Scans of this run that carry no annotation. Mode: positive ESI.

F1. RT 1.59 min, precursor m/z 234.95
(150.91;9), (156.89;11), (159.00;11), (161.03;9), (165.90;11), (169.02;10), (172.97;11), (173.93;13), (175.93;10), (182.90;9), (189.13;10), (191.94;9), (192.96;10), (193.05;9), (193.95;9), (195.92;10), (196.96;10), (198.93;15), (200.94;9), (203.45;11), (203.48;10), (203.90;10), (209.95;12), (211.43;11), (211.65;12), (212.45;9), (212.97;12), (213.93;9), (214.92;14), (216.94;68), (218.94;15), (222.94;11), (228.96;10), (231.96;10), (234.95;100), (235.05;17)

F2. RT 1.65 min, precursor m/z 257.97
(126.12;43), (137.13;39), (141.34;39), (142.98;34), (152.95;41), (158.93;53), (159.55;43), (164.05;48), (172.97;52), (173.05;42), (176.93;54), (178.45;43), (178.97;37), (186.92;39), (196.96;36), (198.94;68), (205.10;44), (206.08;34), (213.92;38), (214.10;44), (214.92;70), (216.94;79), (219.90;34), (221.43;36), (225.91;36), (227.55;35), (230.93;79), (234.95;100), (235.45;39), (236.95;38), (237.96;39), (242.09;39), (252.96;36), (253.27;39), (257.96;46), (258.02;48)

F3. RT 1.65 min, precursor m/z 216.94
(108.27;28), (116.95;35), (134.94;44), (152.95;43), (157.93;32), (158.92;48), (163.96;51), (164.57;55), (166.93;42), (167.99;31), (173.94;29), (174.97;44), (179.95;100), (182.93;67), (183.94;46), (188.45;53), (188.98;31), (192.09;50), (192.44;41), (193.96;49), (194.46;63), (194.92;30), (194.95;43), (196.46;38), (198.00;40), (198.92;53), (199.93;43), (200.95;55), (201.45;35), (201.94;47), (204.94;34), (205.03;32), (205.96;39), (209.09;40), (210.45;50), (216.95;70)

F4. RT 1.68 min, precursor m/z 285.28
(147.12;47), (156.97;36), (160.92;34), (168.92;35), (175.89;39), (198.93;60), (216.94;51), (218.96;32), (219.41;40), (223.39;52), (224.89;44), (226.87;33), (232.85;39), (235.40;55), (236.91;33), (240.93;38), (243.41;44), (248.91;36), (250.91;36), (251.91;40), (252.41;40), (252.91;45), (261.41;46), (261.92;40), (262.94;32), (268.95;39), (269.93;71), (270.42;34), (272.92;52), (273.91;37), (274.92;43), (278.92;46), (281.25;40), (282.95;38), (283.11;40), (285.28;100)

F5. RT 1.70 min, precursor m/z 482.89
(100.75;45), (142.05;47), (214.92;67), (248.61;47), (271.87;49), (271.93;46), (302.37;58), (311.42;100), (318.24;64), (324.96;48), (334.98;58), (340.64;57), (344.87;53), (356.35;48), (374.52;49), (389.40;55), (395.34;59), (408.84;49), (410.82;67), (411.82;64), (411.99;63), (416.82;55), (417.84;46), (433.33;47), (436.90;56), (439.04;46), (439.82;51), (444.82;53), (446.45;65), (450.47;57), (455.83;60), (459.83;63), (462.87;54), (464.88;57), (464.92;47), (480.28;47)

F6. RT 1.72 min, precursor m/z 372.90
(181.66;15), (185.13;17), (199.18;16), (208.98;15), (257.04;16), (264.38;15), (273.40;20), (275.83;19), (280.39;16), (282.09;14), (303.87;15), (310.91;16), (312.52;18), (318.87;22), (320.88;15), (324.00;17), (329.99;14), (330.85;15), (334.27;15), (334.89;16), (336.87;41), (337.48;15), (337.87;22), (340.43;18), (341.87;21), (342.37;15), (346.88;15), (347.35;15), (350.55;17), (351.88;15), (352.88;18), (352.92;24), (354.89;100), (355.89;28), (370.86;20), (372.90;39)

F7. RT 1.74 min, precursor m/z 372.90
(148.07;23), (222.12;23), (259.89;59), (260.46;35), (289.91;25), (291.41;29), (293.88;24), (302.93;27), (303.29;24), (306.58;34), (307.40;26), (311.53;24), (311.87;23), (314.41;31), (315.93;24), (317.89;24), (318.87;50), (319.91;26), (329.41;28), (329.89;24), (330.74;26), (331.60;30), (331.78;26), (331.92;24), (333.38;27), (336.88;32), (339.85;27), (344.05;23), (346.87;26), (348.40;31), (354.89;100), (355.89;74), (356.88;24), (356.91;33), (370.15;34), (372.90;46)

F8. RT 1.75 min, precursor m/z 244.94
(121.96;32), (174.43;39), (174.92;36), (176.89;36), (182.00;26), (187.41;42), (189.65;38), (192.39;35), (194.44;28), (194.91;34), (198.00;34), (200.93;36), (201.14;34), (201.43;24), (202.04;28), (202.64;27), (203.92;35), (204.42;30), (207.94;36), (208.93;34), (211.43;26), (212.92;71), (215.75;38), (216.94;28), (221.47;25), (221.93;85), (222.42;34), (226.00;26), (226.92;26), (228.18;38), (229.08;26), (230.93;100), (231.97;27), (232.97;29), (239.94;72), (244.93;30)

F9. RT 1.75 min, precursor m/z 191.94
(103.96;12), (105.96;43), (121.97;40), (124.01;35), (125.74;29), (128.96;50), (130.97;44), (131.96;36), (134.94;100), (144.98;32), (148.47;10), (151.02;27), (152.95;44), (152.97;14), (157.48;42), (159.95;45), (167.97;12), (168.92;50), (170.92;24), (170.96;50), (171.57;38), (172.98;35), (173.45;49), (173.95;41), (175.00;33), (175.96;43), (179.94;27), (180.58;54), (184.96;42), (188.94;27), (191.94;37), (192.18;41)

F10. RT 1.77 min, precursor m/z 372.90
(158.05;18), (196.96;17), (199.03;18), (232.44;19), (275.86;16), (286.66;19), (290.90;17), (298.89;18), (299.02;21), (302.40;17), (304.57;20), (310.40;19), (318.86;24), (319.06;20), (319.12;19), (320.89;18), (327.90;23), (328.39;19), (328.44;17), (329.89;16), (336.88;42), (338.61;17), (338.87;17), (339.49;16), (340.31;16), (340.39;17), (341.89;16), (346.88;19), (348.84;18), (354.89;100), (355.88;36), (356.88;17), (364.16;17), (364.38;22), (371.22;17), (372.90;27)

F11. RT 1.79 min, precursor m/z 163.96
(97.00;17), (97.96;23), (106.96;21), (114.41;13), (115.97;26), (116.00;20), (123.48;5), (124.97;52), (125.43;5), (125.98;24), (128.14;9), (128.96;14), (133.98;100), (141.35;24), (142.99;58), (144.03;24), (152.95;18)

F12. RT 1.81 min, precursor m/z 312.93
(197.12;14), (213.93;17), (214.91;12), (224.85;12), (230.94;12), (231.91;12), (232.90;18), (232.93;14), (240.11;12), (242.91;15), (243.90;12), (249.94;12), (252.93;14), (258.90;25), (260.92;19), (261.93;13), (262.43;17), (262.92;15), (265.90;17), (269.92;21), (270.44;12), (270.91;29), (276.91;78), (277.90;14), (279.93;13), (287.92;14), (290.93;12), (292.41;12), (294.92;100), (295.21;13), (295.92;21), (296.92;16), (300.40;12), (303.18;15), (312.93;72), (313.01;12)

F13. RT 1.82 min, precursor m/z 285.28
(131.11;32), (133.01;24), (135.94;29), (212.39;24), (215.89;29), (218.95;26), (224.91;29), (230.95;31), (233.90;59), (234.91;32), (236.91;26), (238.45;41), (242.91;29), (242.97;27), (243.45;29), (244.93;45), (245.92;30), (245.95;45), (249.89;25), (251.91;31), (252.91;37), (252.96;34), (254.58;31), (258.79;38), (260.91;100), (260.94;34), (261.42;29), (261.91;37), (262.95;26), (266.13;26), (267.95;27), (269.92;27), (270.92;28), (272.41;40), (278.93;38), (280.91;28)

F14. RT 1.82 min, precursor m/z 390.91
(98.61;56), (157.72;46), (171.11;54), (192.90;52), (223.08;46), (235.87;42), (240.95;44), (244.86;58), (265.88;50), (269.93;46), (271.44;66), (272.86;47), (290.39;47), (293.92;58), (294.20;51), (307.20;53), (310.42;58), (315.40;43), (327.60;51), (327.88;45), (329.89;65), (334.89;70), (335.87;49), (346.89;44), (347.17;52), (354.88;100), (355.88;45), (359.87;65), (362.79;47), (362.87;54), (363.20;54), (364.33;45), (368.87;77), (370.88;48), (374.89;55), (382.93;54)

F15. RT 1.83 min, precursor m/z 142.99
(97.97;20), (97.99;41), (98.09;9), (98.99;21), (99.99;16), (100.07;18), (100.95;17), (101.95;24), (102.01;23), (103.80;12), (104.42;17), (106.96;19), (110.96;7), (115.97;81), (118.96;13), (122.02;26), (124.80;26), (124.98;100), (125.47;24), (125.97;17), (125.99;26), (129.70;12), (130.96;13), (132.07;5), (133.01;22), (133.98;55), (134.11;6), (135.46;32), (140.96;5), (142.99;49)

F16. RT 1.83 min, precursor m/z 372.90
(172.96;24), (194.60;24), (200.89;23), (205.87;25), (232.89;20), (259.89;24), (260.21;30), (276.34;24), (287.89;20), (289.87;20), (290.91;21), (292.15;31), (295.90;27), (297.92;21), (308.91;23), (312.90;20), (314.38;22), (315.55;27), (319.37;22), (320.86;20), (321.91;20), (329.76;23), (330.58;22), (331.88;20), (334.89;37), (336.88;33), (340.88;23), (341.24;20), (348.85;22), (350.89;22), (351.86;21), (352.90;22), (354.88;100), (355.88;21), (356.83;20), (372.90;52)

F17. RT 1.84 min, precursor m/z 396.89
(116.06;42), (188.12;44), (197.00;45), (208.96;50), (257.07;61), (282.39;47), (282.86;50), (290.90;72), (299.43;50), (309.55;48), (314.85;61), (314.88;54), (316.92;43), (321.41;41), (322.54;47), (325.15;41), (327.89;45), (328.86;41), (334.54;55), (335.21;44), (335.88;55), (335.96;50), (336.88;54), (350.88;55), (351.36;49), (351.88;55), (356.89;52), (357.84;41), (357.90;53), (364.96;50), (370.89;44), (371.92;53), (376.38;62), (377.90;64), (378.92;49), (379.90;100)

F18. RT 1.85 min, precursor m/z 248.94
(98.05;36), (130.94;39), (136.95;46), (138.97;31), (151.91;34), (164.97;36), (172.97;32), (173.93;39), (178.93;40), (182.91;38), (182.94;40), (191.94;40), (196.91;39), (198.96;30), (200.95;44), (204.91;47), (205.94;32), (207.15;29), (208.93;39), (209.93;30), (211.42;35), (212.91;69), (213.81;38), (214.45;29), (214.92;100), (218.08;42), (222.93;39), (225.93;33), (228.94;33), (230.93;35), (231.43;43), (231.93;29), (232.92;32), (235.13;35), (240.07;34), (241.95;36)

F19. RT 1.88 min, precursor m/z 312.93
(96.51;12), (114.89;12), (115.07;11), (195.57;11), (200.13;10), (230.89;11), (231.89;9), (245.36;10), (245.86;10), (247.88;10), (258.90;37), (260.91;10), (266.52;11), (266.96;10), (269.90;13), (270.91;10), (273.89;10), (276.91;28), (277.91;15), (278.91;13), (289.39;12), (289.58;10), (290.89;11), (292.93;11), (294.92;100), (294.96;11), (295.11;10), (295.71;10), (295.92;12), (296.93;11), (299.90;10), (300.40;10), (301.42;11), (307.36;10), (312.81;11), (312.93;41)

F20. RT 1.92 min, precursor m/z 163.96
(98.96;48), (103.05;43), (106.97;51), (108.57;18), (115.97;62), (116.00;43), (117.97;12), (120.94;35), (124.84;18), (124.97;100), (125.98;32), (133.42;10), (133.91;45), (133.98;52), (134.94;33), (134.97;55), (138.96;36), (142.99;53), (143.48;61), (143.98;55), (145.95;40), (148.65;16), (154.96;42), (162.01;43)

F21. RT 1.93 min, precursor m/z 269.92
(152.71;53), (154.94;38), (171.09;41), (174.00;38), (185.05;37), (194.91;62), (195.91;45), (200.13;36), (203.91;42), (210.92;38), (212.46;45), (223.93;49), (229.90;44), (229.93;52), (230.89;42), (230.92;45), (230.94;37), (234.95;100), (240.94;39), (241.92;45), (242.94;43), (244.98;44), (245.06;38), (248.04;41), (248.94;52), (251.40;50), (251.91;65), (253.93;42), (257.17;49), (259.82;47), (260.91;46), (261.96;36), (263.15;37), (267.91;42), (267.96;55), (269.93;79)

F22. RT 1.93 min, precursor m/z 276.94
(110.66;19), (134.94;17), (136.94;25), (147.04;16), (153.29;14), (160.98;19), (162.95;14), (166.55;18), (166.91;18), (180.95;48), (183.91;16), (185.93;16), (198.93;34), (198.96;19), (199.93;16), (200.91;16), (210.93;19), (212.91;18), (216.94;26), (216.97;20), (218.95;16), (223.92;19), (234.95;100), (236.96;29), (241.96;16), (244.42;15), (253.00;15), (253.95;16), (257.97;36), (260.91;17), (260.94;16), (264.93;16), (265.95;16), (266.95;21), (266.97;19), (269.91;18)

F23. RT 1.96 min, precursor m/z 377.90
(100.08;39), (187.99;43), (226.96;34), (249.11;38), (252.86;34), (270.82;44), (270.95;34), (272.89;34), (273.86;37), (273.89;34), (283.63;44), (288.84;32), (290.90;100), (292.89;45), (293.87;43), (297.86;48), (298.88;43), (298.94;41), (300.86;35), (300.90;44), (302.84;40), (303.34;43), (308.85;32), (314.87;35), (320.87;74), (329.89;50), (333.21;34), (336.88;32), (336.91;37), (337.41;36), (337.90;34), (341.18;34), (355.54;45), (357.89;32), (368.88;39), (378.18;38)

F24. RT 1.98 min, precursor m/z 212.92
(96.94;25), (104.95;25), (115.91;24), (117.90;23), (124.97;27), (125.98;30), (126.01;23), (126.99;29), (133.96;23), (133.98;100), (134.24;28), (134.48;24), (136.48;27), (142.98;34), (143.48;26), (146.91;31), (154.95;29), (158.99;24), (159.31;24), (160.94;24), (162.11;27), (163.97;35), (166.95;27), (167.45;28), (167.94;27), (169.95;36), (172.97;38), (175.97;25), (182.94;29), (186.93;30), (192.04;25), (196.91;29), (198.01;33), (209.95;24), (212.92;43), (212.99;24)

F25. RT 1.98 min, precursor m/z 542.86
(102.62;37), (169.01;42), (207.08;37), (272.98;41), (274.00;29), (318.84;33), (341.17;45), (350.87;55), (364.87;39), (366.87;44), (386.90;35), (392.82;32), (410.84;47), (410.93;47), (412.53;38), (427.16;33), (428.86;84), (429.88;32), (432.84;34), (446.86;100), (464.88;40), (466.86;62), (467.58;32), (472.79;29), (477.48;35), (481.00;46), (495.46;35), (496.45;29), (498.81;30), (500.49;30), (500.83;29), (501.76;33), (507.49;41), (514.86;32), (516.04;32), (526.33;30)

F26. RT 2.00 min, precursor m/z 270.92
(140.92;43), (149.09;65), (152.90;42), (175.90;42), (177.91;44), (180.12;42), (182.99;47), (185.91;40), (186.94;44), (189.94;41), (191.94;44), (194.45;47), (209.96;40), (214.95;45), (215.01;45), (221.93;57), (222.92;41), (222.95;40), (224.93;41), (225.90;40), (230.93;100), (231.55;50), (232.92;40), (234.95;55), (235.97;50), (237.10;42), (237.90;51), (241.92;45), (242.91;47), (247.56;38), (248.90;54), (251.91;43), (254.42;50), (255.13;37), (260.92;45), (261.42;39)

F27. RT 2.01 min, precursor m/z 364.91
(101.07;42), (110.39;40), (171.93;43), (212.92;41), (250.93;37), (266.93;36), (273.89;65), (274.92;45), (277.89;36), (287.10;47), (293.91;41), (299.91;57), (303.89;49), (305.38;40), (310.22;39), (316.44;40), (317.86;47), (323.87;40), (329.89;39), (336.86;52), (336.89;100), (337.41;52), (337.64;44), (339.16;58), (340.39;42), (341.23;41), (346.44;46), (346.89;38), (348.84;38), (350.17;37), (353.36;50), (358.90;38), (363.18;52), (364.66;41), (364.93;53), (365.13;49)

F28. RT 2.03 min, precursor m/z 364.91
(113.82;43), (138.07;46), (147.04;43), (193.94;47), (194.44;73), (205.04;44), (205.10;47), (212.96;59), (234.90;52), (237.87;47), (263.01;48), (270.43;62), (271.86;48), (274.91;48), (280.39;47), (284.39;52), (286.94;56), (290.90;45), (293.90;44), (300.85;49), (302.87;48), (309.87;49), (314.89;48), (321.38;100), (326.92;58), (327.91;59), (331.91;51), (334.89;65), (339.88;54), (341.52;56), (342.20;43), (344.87;57), (355.23;49), (363.35;57), (364.91;46), (365.14;77)

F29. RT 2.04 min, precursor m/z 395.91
(110.07;46), (192.13;50), (200.11;45), (217.10;43), (290.90;39), (292.90;39), (293.36;45), (299.15;50), (303.40;46), (306.90;48), (310.38;38), (321.88;48), (324.86;40), (329.89;39), (333.86;47), (334.88;48), (335.55;47), (336.88;42), (336.98;38), (338.90;54), (339.57;39), (346.88;41), (349.36;48), (352.87;46), (354.88;89), (355.87;41), (357.86;51), (361.90;40), (368.86;42), (370.91;42), (376.38;42), (377.90;100), (378.38;45), (384.63;42), (386.88;40), (393.23;46)

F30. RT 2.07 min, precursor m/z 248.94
(124.92;43), (155.97;47), (161.04;47), (161.95;44), (162.94;46), (163.96;41), (164.10;43), (172.97;50), (174.90;42), (175.45;58), (179.41;41), (183.94;40), (184.97;41), (194.91;50), (196.92;51), (197.93;42), (200.95;44), (203.08;43), (205.94;47), (206.45;51), (209.93;74), (209.95;52), (212.46;46), (213.45;50), (214.46;54), (214.92;50), (217.45;50), (218.94;48), (220.92;48), (226.93;43), (226.96;50), (227.14;42), (229.92;54), (230.45;48), (232.92;100), (239.92;52)

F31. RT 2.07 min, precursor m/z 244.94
(131.00;41), (155.98;44), (160.90;36), (164.92;56), (166.44;44), (177.05;40), (180.00;39), (182.63;53), (182.96;52), (183.15;43), (185.90;44), (186.40;41), (186.91;45), (191.92;41), (193.31;53), (198.15;38), (200.65;42), (200.95;50), (201.14;45), (203.91;83), (204.92;43), (209.93;51), (212.92;46), (216.94;39), (219.65;45), (219.94;49), (221.92;100), (221.96;41), (222.43;48), (223.92;38), (227.01;65), (227.13;50), (230.93;100), (231.44;47), (232.93;44), (240.45;60)

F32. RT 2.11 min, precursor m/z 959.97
(162.13;8), (177.05;9), (260.07;10), (270.12;16), (444.90;20), (577.54;15), (628.74;9), (704.25;14), (736.68;15), (739.04;19), (751.12;14), (763.65;14), (816.79;17), (819.60;9), (833.98;16), (834.21;2), (836.58;15), (904.66;11), (906.62;8), (909.71;15), (922.14;17), (959.96;100), (960.05;22), (960.10;7)

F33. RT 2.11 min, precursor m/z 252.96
(98.93;6), (106.61;5), (121.42;5), (153.33;5), (156.47;5), (156.79;5), (157.61;6), (160.91;5), (164.02;5), (173.47;5), (177.90;6), (198.93;28), (203.96;5), (212.92;5), (213.92;8), (215.46;5), (216.94;45), (217.94;6), (218.99;5), (225.45;5), (228.10;5), (228.57;5), (230.93;18), (231.50;5), (232.93;6), (233.01;5), (234.95;100), (235.95;13), (236.92;5), (236.95;19), (239.42;6), (239.92;9), (248.94;5), (249.94;5), (250.94;7), (252.96;38)

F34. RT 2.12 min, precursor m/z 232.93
(100.88;43), (124.97;50), (138.24;54), (140.07;44), (158.93;48), (163.97;52), (164.93;46), (174.93;43), (177.41;72), (178.12;48), (182.94;51), (186.94;47), (187.92;49), (190.96;46), (191.94;94), (192.96;43), (199.94;46), (200.93;41), (204.56;59), (205.45;58), (208.43;44), (211.92;62), (211.95;61), (212.97;46), (213.91;51), (213.96;60), (214.96;42), (216.95;100), (217.04;94), (217.44;65), (218.95;41), (221.94;67), (225.96;42), (231.13;44), (232.89;52), (232.95;46)

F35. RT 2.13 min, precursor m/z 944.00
(239.30;2), (395.28;2), (732.64;27), (748.74;20), (750.71;3), (793.62;11), (794.62;10), (821.63;18), (841.81;8), (852.09;11), (853.09;16), (853.19;11), (857.80;12), (860.60;19), (864.76;8), (867.09;3), (891.55;19), (927.68;7), (929.61;6), (931.85;7), (943.69;12), (943.87;14), (943.99;100), (944.17;16)

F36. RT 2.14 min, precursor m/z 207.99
(110.92;24), (120.96;22), (127.01;27), (128.98;22), (134.95;26), (143.04;21), (148.94;27), (149.98;23), (152.00;30), (152.93;24), (153.93;49), (156.98;23), (157.94;26), (159.03;27), (160.92;20), (164.44;28), (164.97;23), (166.96;55), (171.97;32), (174.44;22), (174.46;28), (177.62;23), (178.92;21), (179.61;25), (182.45;29), (183.95;31), (184.97;100), (185.47;24), (186.45;25), (186.99;21), (192.95;26), (193.05;23), (201.97;34), (205.00;25), (205.46;21), (206.13;30)

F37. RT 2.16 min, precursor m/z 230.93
(98.98;42), (125.98;43), (135.94;49), (144.92;40), (160.91;39), (162.01;50), (163.96;45), (164.92;63), (172.91;36), (175.12;53), (176.93;39), (178.12;50), (178.91;44), (178.93;43), (179.92;42), (180.42;58), (180.97;44), (182.00;46), (186.01;39), (186.93;47), (191.94;36), (194.35;49), (194.90;37), (195.64;47), (200.94;48), (203.94;41), (209.95;39), (210.45;48), (210.98;38), (212.93;42), (214.92;100), (214.95;52), (222.94;60), (229.14;61), (230.63;59), (230.93;83)

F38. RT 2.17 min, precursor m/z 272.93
(114.06;19), (116.25;23), (152.93;19), (165.93;18), (176.94;18), (180.92;18), (182.93;18), (189.05;22), (191.12;19), (198.93;39), (201.45;23), (207.11;19), (214.92;19), (216.94;40), (222.61;18), (223.95;18), (228.96;18), (231.93;18), (233.43;19), (234.90;18), (234.95;100), (239.01;19), (245.91;19), (248.98;20), (249.98;18), (252.92;20), (252.96;26), (253.42;22), (253.52;21), (254.25;27), (254.43;21), (257.97;42), (260.64;21), (260.92;23), (263.60;22), (272.93;18)

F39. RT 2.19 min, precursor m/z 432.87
(104.06;50), (133.08;48), (160.41;52), (244.84;60), (258.03;62), (269.93;58), (273.37;42), (289.92;40), (304.81;37), (306.25;37), (311.90;38), (319.86;37), (325.88;39), (329.89;50), (336.89;49), (341.88;62), (347.86;38), (347.89;41), (348.86;39), (351.87;58), (354.89;38), (373.08;48), (374.35;42), (374.91;49), (376.38;53), (376.84;60), (380.20;54), (382.89;54), (401.08;55), (402.34;56), (405.32;41), (406.20;38), (406.37;45), (414.85;100), (431.20;48), (432.87;46)

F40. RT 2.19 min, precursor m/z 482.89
(263.64;35), (266.83;45), (275.75;32), (290.97;40), (292.91;46), (302.50;56), (311.90;47), (324.86;39), (344.52;32), (348.87;37), (355.41;49), (360.39;36), (369.83;41), (370.35;46), (372.86;39), (386.88;33), (387.89;40), (405.84;41), (407.81;53), (409.44;36), (410.84;49), (420.33;41), (420.86;39), (422.82;100), (424.88;48), (426.81;46), (427.81;37), (428.86;35), (432.52;55), (435.19;49), (435.83;49), (454.80;43), (454.84;39), (456.80;47), (456.84;53), (464.81;37)

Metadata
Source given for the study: Montastraea annularis
Acquired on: maXis
Method: maXis
Data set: M annularis microbial community isolates
Repository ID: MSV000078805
